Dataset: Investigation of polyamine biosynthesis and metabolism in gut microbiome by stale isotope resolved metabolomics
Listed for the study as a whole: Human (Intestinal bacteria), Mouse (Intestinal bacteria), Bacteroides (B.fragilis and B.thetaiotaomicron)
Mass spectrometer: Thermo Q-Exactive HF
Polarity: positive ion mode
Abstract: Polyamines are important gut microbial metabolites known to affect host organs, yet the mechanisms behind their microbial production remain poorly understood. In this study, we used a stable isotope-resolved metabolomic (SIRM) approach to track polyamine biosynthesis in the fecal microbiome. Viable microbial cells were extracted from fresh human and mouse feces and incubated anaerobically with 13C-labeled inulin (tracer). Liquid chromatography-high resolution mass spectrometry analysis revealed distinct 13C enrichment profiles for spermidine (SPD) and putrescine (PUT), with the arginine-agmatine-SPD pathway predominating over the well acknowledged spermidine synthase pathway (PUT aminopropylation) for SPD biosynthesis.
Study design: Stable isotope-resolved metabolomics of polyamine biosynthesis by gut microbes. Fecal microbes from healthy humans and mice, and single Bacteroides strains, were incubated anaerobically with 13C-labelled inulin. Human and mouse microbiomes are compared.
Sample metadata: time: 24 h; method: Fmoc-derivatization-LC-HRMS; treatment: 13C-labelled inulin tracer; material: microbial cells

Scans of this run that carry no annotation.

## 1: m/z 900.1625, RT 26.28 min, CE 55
190.920	77
475.884	100
591.418	80
607.623	88
608.321	77
885.393	95

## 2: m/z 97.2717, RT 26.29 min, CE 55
70.910	91
89.754	100

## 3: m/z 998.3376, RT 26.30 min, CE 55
70.995	64
103.931	69
275.089	70
445.969	92
704.156	100

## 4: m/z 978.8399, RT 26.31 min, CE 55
85.394	88
118.739	85
145.604	98
330.346	87
355.148	79
524.625	100

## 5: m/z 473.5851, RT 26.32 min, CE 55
76.882	83
102.067	85
105.883	78
290.361	100

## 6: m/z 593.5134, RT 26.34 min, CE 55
56.060	83
66.894	86
139.127	90
227.098	98
313.186	100

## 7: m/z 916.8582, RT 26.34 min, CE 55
111.979	68
149.938	75
201.906	100
762.219	95

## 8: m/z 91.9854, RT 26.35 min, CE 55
51.777	87
58.289	84
59.677	100
78.234	86
78.414	93
88.109	99

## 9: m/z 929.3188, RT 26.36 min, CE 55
138.595	82
140.767	73
211.278	99
524.938	100

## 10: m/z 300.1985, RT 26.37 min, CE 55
53.793	81
53.823	71
54.163	77
56.152	76
64.453	78
67.471	76
124.487	87
133.431	96
143.530	100

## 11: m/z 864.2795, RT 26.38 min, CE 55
78.892	90
92.913	81
128.002	79
134.976	90
273.218	97
536.240	100

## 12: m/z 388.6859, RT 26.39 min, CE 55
50.943	71
59.203	77
67.125	78
67.171	76
69.105	82
69.559	89
71.293	88
73.549	92
76.775	84
81.407	89
166.799	100
355.516	92
